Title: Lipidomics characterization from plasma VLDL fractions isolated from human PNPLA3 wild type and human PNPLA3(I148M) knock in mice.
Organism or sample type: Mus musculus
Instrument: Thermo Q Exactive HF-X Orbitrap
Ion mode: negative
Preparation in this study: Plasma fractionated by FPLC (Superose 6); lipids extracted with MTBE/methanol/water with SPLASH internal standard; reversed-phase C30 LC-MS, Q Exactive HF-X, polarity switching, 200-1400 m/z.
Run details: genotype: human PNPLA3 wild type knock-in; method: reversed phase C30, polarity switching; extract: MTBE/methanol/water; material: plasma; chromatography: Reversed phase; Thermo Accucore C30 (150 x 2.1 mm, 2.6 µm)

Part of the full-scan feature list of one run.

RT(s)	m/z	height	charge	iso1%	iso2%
743	480.9608	2.0e5	2	44	-
743	519.9196	1.9e5	-	-	-
743	532.9317	1.7e5	-	-	-
743	262.0751	1.6e5	-	-	-
743	564.8958	1.5e5	-	-	-
743	249.2137	1.3e5	-	-	-
743	425.4007	1.1e5	-	-	-
743	355.0873	1.0e5	-	-	-
743	844.9496	1.0e5	-	-	-
743	369.1032	9.6e4	-	-	-
743	583.5306	9.6e4	-	-	-
743	793.6310	8.5e4	-	-	-
743	311.1691	8.1e4	-	-	-
744	813.5989	2.0e5	-	-	-
744	778.6399	1.8e5	-	-	-
744	474.9077	1.6e5	-	-	-
744	526.8171	1.4e5	-	-	-
744	455.4117	1.4e5	-	-	-
744	876.5238	1.3e5	-	-	-
744	794.9522	1.2e5	-	-	-
744	723.6212	1.1e5	-	-	-
744	735.5825	1.1e5	-	-	-
744	439.4162	1.1e5	-	-	-
744	287.0696	9.6e4	-	-	-
744	772.9585	8.8e4	-	-	-
744	428.1020	8.6e4	-	-	-
744	344.0910	8.1e4	-	-	-
744	231.0488	7.8e4	-	-	-
745	814.6021	1.7e5	-	-	-
745	541.8623	1.1e5	-	-	-
745	299.9192	9.2e4	-	-	-
745	248.8316	8.5e4	-	-	-
745	314.1091	7.1e4	-	-	-
745	288.1402	7.0e4	-	-	-
745	222.8784	6.6e4	-	-	-
745	259.9360	6.6e4	-	-	-
745	743.5938	6.4e4	-	-	-
745	642.8076	9.0e4	-	-	-
745	610.8431	8.6e4	-	-	-
745	414.1251	7.7e4	-	-	-
746	654.8267	1.6e5	-	-	-
746	457.1674	9.2e4	-	-	-
747	656.8236	1.3e5	-	-	-
747	616.8720	6.5e4	-	-	-
748	652.8296	1.2e5	-	-	-
748	312.9114	9.0e4	-	-	-
748	576.8831	7.5e4	-	-	-
748	393.9440	5.8e4	-	-	-
749	638.8142	6.6e4	-	-	-
749	200.9188	6.4e4	-	-	-
750	339.9046	6.3e4	-	-	-
751	250.9806	8.7e4	-	-	-
753	840.9473	9.2e4	-	-	-
754	590.8990	7.3e4	-	-	-
754	690.9557	5.5e4	-	-	-
754	337.9066	1.7e5	-	-	-
754	894.5502	1.2e5	-	-	-
754	248.7309	1.2e5	-	-	-
754	249.1168	9.2e4	-	-	-
754	411.3851	7.4e4	-	-	-
755	362.8762	9.8e4	-	-	-
755	237.0757	9.4e4	-	-	-
755	471.9433	6.8e4	-	-	-
755	248.9239	6.4e4	-	-	-
755	522.9106	5.7e4	-	-	-
755	623.5384	5.5e4	-	-	-
756	249.9639	1.6e5	-	-	-
756	756.9459	8.4e4	-	-	-
757	396.8915	8.1e4	-	-	-
757	602.8549	7.2e4	-	-	-
757	212.9649	6.9e4	-	-	-
759	658.8194	5.5e4	-	-	-
760	248.9369	2.0e5	-	-	-
760	287.0987	6.8e4	-	-	-
762	649.5541	1.3e5	-	-	-
762	278.1111	7.5e4	-	-	-
763	688.9582	7.8e4	-	-	-
763	325.1845	8.9e4	-	-	-
763	236.1059	5.9e4	-	-	-
764	650.5578	6.8e4	-	-	-
764	576.8829	6.1e4	-	-	-
764	229.1089	5.8e4	-	-	-
765	248.8302	8.4e4	-	-	-
765	344.0908	6.3e4	-	-	-
766	403.0933	1.4e5	-	-	-
766	249.9639	1.2e5	-	-	-
766	414.1250	1.0e5	-	-	-
766	222.8784	5.7e4	-	-	-
767	367.1354	1.6e5	-	-	-
767	284.9429	7.7e4	-	-	-
767	602.8541	7.3e4	-	-	-
767	218.0781	6.4e4	-	-	-
768	312.9113	1.0e5	-	-	-
768	350.8677	6.3e4	-	-	-
769	870.5500	1.5e5	-	-	-
769	342.0534	8.2e4	-	-	-
769	688.9583	7.4e4	-	-	-
769	294.9540	6.2e4	-	-	-
770	249.1202	8.8e4	-	-	-
770	642.8076	8.1e4	-	-	-
770	634.8818	8.0e4	-	-	-
770	938.5373	7.5e4	-	-	-
770	590.8984	7.3e4	-	-	-
770	411.3855	5.8e4	-	-	-
770	534.9312	5.5e4	-	-	-
771	339.9048	1.0e5	-	-	-
771	413.0906	7.9e4	-	-	-
771	287.0986	7.5e4	-	-	-
771	315.0820	7.2e4	-	-	-
771	794.9513	6.4e4	-	-	-
771	494.8537	6.3e4	-	-	-
772	290.1196	7.7e4	-	-	-
772	325.1846	7.2e4	-	-	-
772	239.0672	6.3e4	-	-	-
772	301.5266	6.0e4	-	-	-
773	249.9638	1.3e5	-	-	-
773	560.8768	1.1e5	-	-	-
773	838.9492	9.0e4	-	-	-
773	231.0485	8.8e4	-	-	-
773	735.5829	7.2e4	-	-	-
773	262.9897	7.0e4	-	-	-
773	202.9179	5.6e4	-	-	-
774	248.8292	1.1e5	-	-	-
774	738.5100	7.0e4	-	-	-
774	292.0900	6.4e4	-	-	-
775	224.9572	1.2e5	-	-	-
775	471.9436	7.6e4	-	-	-
776	612.5946	9.3e4	-	-	-
776	499.4362	7.9e4	-	-	-
777	362.9419	8.9e4	-	-	-
777	514.9218	7.8e4	-	-	-
777	278.1111	6.2e4	-	-	-
778	231.1102	5.9e4	-	-	-
778	457.1674	5.5e4	-	-	-
778	346.9975	5.5e4	-	-	-
780	248.7301	1.5e5	-	-	-
780	249.1170	9.5e4	-	-	-
780	259.9360	7.6e4	-	-	-
780	200.9190	6.2e4	-	-	-
781	582.8829	8.1e4	-	-	-
781	232.9321	7.4e4	-	-	-
781	588.8364	6.7e4	-	-	-
783	236.9298	1.4e5	-	-	-
783	242.1766	9.6e4	-	-	-
783	304.9145	7.6e4	-	-	-
783	701.5853	6.7e4	-	-	-
784	573.8918	6.2e4	-	-	-
785	353.9549	9.3e4	-	-	-
785	249.9640	1.1e5	-	-	-
785	280.0901	9.2e4	-	-	-
786	411.3853	8.0e4	-	-	-
787	249.2141	1.0e5	-	-	-
788	396.8915	1.3e5	-	-	-
788	358.8995	1.1e5	-	-	-
788	344.0910	1.1e5	-	-	-
788	590.8984	8.8e4	-	-	-
788	236.1057	8.4e4	-	-	-
788	312.9113	8.2e4	-	-	-
789	372.1141	2.2e5	-	-	-
789	582.9095	1.1e5	-	-	-
789	588.8361	1.1e5	-	-	-
789	640.8107	1.0e5	-	-	-
789	329.1586	8.1e4	-	-	-
789	301.1152	7.6e4	-	-	-
790	455.1519	1.4e5	-	-	-
790	688.9588	1.3e5	-	-	-
790	652.8294	1.3e5	-	-	-
790	341.1084	1.1e5	-	-	-
790	540.9242	9.0e4	-	-	-
790	247.7950	8.5e4	-	-	-
790	492.8566	7.9e4	-	-	-
790	576.8826	7.8e4	-	-	-
790	356.1199	7.2e4	-	-	-
790	460.8920	6.7e4	-	-	-
790	636.8775	6.0e4	-	-	-
791	343.1242	2.3e5	-	-	-
791	527.4672	2.0e5	-	-	-
791	604.8522	2.0e5	-	-	-
791	554.8744	1.9e5	-	-	-
791	536.9296	1.7e5	-	-	-
791	880.6177	1.6e5	-	-	-
791	540.8586	1.5e5	-	-	-
791	249.9638	1.4e5	-	-	-
791	552.9429	1.3e5	-	-	-
791	514.9221	1.2e5	-	-	-
791	522.9109	1.2e5	-	-	-
791	490.8594	1.2e5	-	-	-
791	466.9449	1.1e5	-	-	-
791	624.8595	1.0e5	-	-	-
791	864.5878	1.0e5	-	-	-
791	586.8381	9.9e4	-	-	-
791	584.8415	9.2e4	-	-	-
791	777.6369	8.8e4	-	-	-
791	425.4007	8.6e4	-	-	-
791	481.4638	8.2e4	-	-	-
791	844.9495	7.7e4	-	-	-
791	928.5677	7.5e4	-	-	-
791	634.8820	5.9e4	-	-	-
792	538.8616	2.2e5	-	-	-
792	574.8853	2.2e5	-	-	-
792	482.9579	2.0e5	-	-	-
792	244.1138	1.9e5	-	-	-
792	472.9365	1.8e5	-	-	-
792	770.9618	1.6e5	-	-	-
792	355.0875	1.5e5	-	-	-
792	427.1564	1.2e5	-	-	-
792	772.9599	1.2e5	-	-	-
792	795.5931	1.2e5	-	-	-
792	508.8943	1.1e5	-	-	-
792	690.9559	1.1e5	-	-	-
792	794.9529	1.1e5	-	-	-
792	290.1196	1.0e5	-	-	-
792	397.3693	9.7e4	-	-	-
792	556.8713	9.5e4	-	-	-
792	327.0929	9.1e4	-	-	-
792	504.8782	7.6e4	-	-	-
792	345.9830	7.3e4	-	-	-
792	216.1179	7.2e4	-	-	-
792	239.0672	6.1e4	-	-	-
792	400.1088	6.1e4	-	-	-
792	583.5306	5.8e4	-	-	-
793	359.1083	2.3e5	-	-	-
793	1001.5683	2.2e5	-	-	-
793	787.5776	1.9e5	1	57	-
793	499.4362	1.7e5	1	42	-
793	224.9532	1.4e5	-	-	-
793	555.4986	1.3e5	-	-	-
793	550.9453	1.3e5	-	-	-
793	528.4704	1.2e5	-	-	-
793	457.1673	1.1e5	-	-	-
793	386.1301	1.1e5	-	-	-
793	458.8949	1.0e5	-	-	-
793	209.1543	9.7e4	-	-	-
793	218.0781	8.8e4	-	-	-
793	485.4210	7.1e4	-	-	-
793	548.9483	6.7e4	-	-	-
793	538.9269	1.7e5	-	-	-
793	484.9551	1.7e5	-	-	-
793	443.1515	1.6e5	-	-	-
793	927.5644	1.3e5	-	-	-
793	616.8705	9.4e4	-	-	-
793	542.8559	9.3e4	-	-	-
793	470.9134	8.9e4	-	-	-
793	494.8530	8.8e4	-	-	-
793	357.1527	8.2e4	-	-	-
793	314.1090	6.5e4	-	-	-
793	357.2266	5.6e4	-	-	-
794	536.8647	1.8e5	-	-	-
794	814.6011	1.6e5	-	-	-
794	793.6311	1.5e5	1	50	-
794	253.1448	1.1e5	-	-	-
794	317.0968	1.1e5	-	-	-
794	456.8980	1.0e5	-	-	-
794	248.8277	9.8e4	-	-	-
794	486.9522	9.4e4	-	-	-
794	284.9429	9.4e4	-	-	-
794	300.0817	9.4e4	-	-	-
794	534.8672	7.9e4	-	-	-
794	506.8730	7.8e4	3	129	-
794	230.0975	7.4e4	-	-	-
795	534.9320	9.1e4	-	-	-
795	789.5766	9.1e4	-	-	-
795	638.8140	6.7e4	-	-	-
795	301.5256	6.0e4	-	-	-
796	550.8805	1.8e5	-	-	-
796	369.1033	1.4e5	-	-	-
796	881.6213	1.2e5	-	-	-
796	602.8544	1.0e5	-	-	-
796	560.8770	9.8e4	-	-	-
796	294.1794	8.4e4	-	-	-
796	480.9608	8.2e4	-	-	-
796	852.9645	7.4e4	-	-	-
796	701.5857	7.2e4	-	-	-
797	618.8681	2.2e5	-	-	-
797	243.0605	9.8e4	-	-	-
797	385.1348	8.5e4	-	-	-
797	658.8202	8.1e4	-	-	-
797	574.8193	6.1e4	-	-	-
798	224.9565	1.3e5	-	-	-
798	250.1602	9.7e4	-	-	-
798	287.0696	9.6e4	-	-	-
798	572.8222	7.4e4	-	-	-
799	608.8469	1.9e5	-	-	-
799	249.9639	1.9e5	-	-	-
799	287.0985	1.2e5	-	-	-
799	719.5879	8.5e4	-	-	-
799	554.9393	7.9e4	-	-	-
799	634.8813	7.1e4	-	-	-
799	353.9549	6.0e4	-	-	-
799	383.1187	5.8e4	-	-	-
800	248.9370	1.9e5	-	-	-
800	642.8076	7.9e4	-	-	-
800	746.5144	7.6e4	-	-	-
800	632.8832	7.1e4	-	-	-
800	244.9931	6.3e4	-	-	-
800	756.9466	6.0e4	-	-	-
801	414.1250	1.0e5	-	-	-
801	743.5956	6.1e4	-	-	-
802	249.9639	1.7e5	-	-	-
802	249.0101	1.5e5	-	-	-
802	777.6361	5.9e4	-	-	-
806	232.9321	1.1e5	-	-	-
806	304.9144	8.1e4	-	-	-
806	231.0488	6.3e4	-	-	-
807	202.9179	8.8e4	-	-	-
810	342.0536	1.1e5	-	-	-
810	576.8821	8.4e4	-	-	-
810	209.1541	5.4e4	-	-	-
811	212.9649	1.0e5	-	-	-
811	777.5420	9.3e4	-	-	-
812	249.9639	1.5e5	-	-	-
812	708.5471	1.2e5	-	-	-
813	249.1186	9.8e4	-	-	-
813	486.9527	6.0e4	-	-	-
814	303.9140	1.4e5	-	-	-
814	311.1693	9.9e4	-	-	-
814	658.8206	9.5e4	-	-	-
814	230.0415	8.6e4	-	-	-
814	439.8894	6.3e4	-	-	-
815	236.9296	1.1e5	-	-	-
815	536.8641	8.2e4	-	-	-
815	540.9239	8.1e4	-	-	-
816	312.9113	7.6e4	-	-	-
816	294.9538	1.0e5	-	-	-
816	735.5828	8.9e4	-	-	-
817	920.9525	6.4e4	-	-	-
817	840.9493	5.7e4	-	-	-
817	306.9194	5.5e4	-	-	-
818	838.9491	1.3e5	-	-	-
819	222.8784	1.2e5	-	-	-
819	262.9897	9.9e4	-	-	-
821	248.8304	1.1e5	-	-	-
821	814.6020	9.5e4	-	-	-
821	582.8835	5.6e4	-	-	-
822	353.9550	9.5e4	-	-	-
822	304.9148	8.4e4	-	-	-
822	582.9098	8.2e4	-	-	-
822	458.8947	5.6e4	-	-	-
823	346.9980	5.8e4	-	-	-
824	411.3850	7.8e4	-	-	-
824	758.9440	6.8e4	-	-	-
825	249.9639	1.2e5	-	-	-
825	731.6235	7.2e4	-	-	-
826	290.1197	7.7e4	-	-	-
826	466.9449	5.4e4	-	-	-
827	536.8641	8.2e4	-	-	-
828	500.9067	9.1e4	-	-	-
828	209.1542	7.8e4	-	-	-
828	243.0604	7.7e4	-	-	-
828	227.0281	6.7e4	-	-	-
828	616.8709	6.3e4	-	-	-
828	920.9534	6.3e4	-	-	-
828	216.1178	5.6e4	-	-	-
829	758.6502	1.2e5	-	-	-
829	355.0872	9.4e4	-	-	-
829	701.5863	6.5e4	-	-	-
829	231.0489	6.1e4	-	-	-
830	249.9638	1.3e5	-	-	-
830	825.6349	7.6e4	-	-	-
830	208.0494	5.5e4	-	-	-
831	325.1846	1.0e5	-	-	-
831	666.5100	5.7e4	-	-	-
832	757.6477	1.9e5	-	-	-
832	248.7300	1.3e5	-	-	-
832	249.1183	1.1e5	-	-	-
832	249.2139	1.1e5	-	-	-
832	284.9430	7.4e4	-	-	-
832	492.8566	5.6e4	-	-	-
832	249.9636	1.4e5	-	-	-
832	224.9572	9.7e4	-	-	-
832	202.9180	8.8e4	-	-	-
835	237.0758	9.8e4	-	-	-
835	576.8835	5.5e4	-	-	-
839	287.0696	7.8e4	-	-	-
839	481.4636	7.6e4	-	-	-
839	414.1249	7.5e4	-	-	-
840	582.9097	8.2e4	-	-	-
840	411.3848	7.4e4	-	-	-
841	339.9047	1.0e5	-	-	-
841	372.1273	8.4e4	-	-	-
841	218.0782	7.5e4	-	-	-
841	311.0479	6.5e4	-	-	-
841	415.9250	6.4e4	-	-	-
841	358.8993	9.2e4	-	-	-
841	312.9113	9.1e4	-	-	-
842	249.9639	1.4e5	-	-	-
842	236.9298	1.1e5	-	-	-
843	735.5826	1.0e5	-	-	-
844	778.5621	1.9e5	1	38	-
844	560.8765	1.3e5	-	-	-
844	247.7951	7.8e4	-	-	-
844	209.1541	7.6e4	-	-	-
844	301.5246	6.6e4	-	-	-
845	799.6111	9.0e4	-	-	-
845	590.8982	8.3e4	-	-	-
845	358.0872	6.9e4	-	-	-
845	634.8807	6.4e4	-	-	-
847	253.1448	9.7e4	-	-	-
847	325.1847	9.3e4	-	-	-
847	317.0968	9.2e4	-	-	-
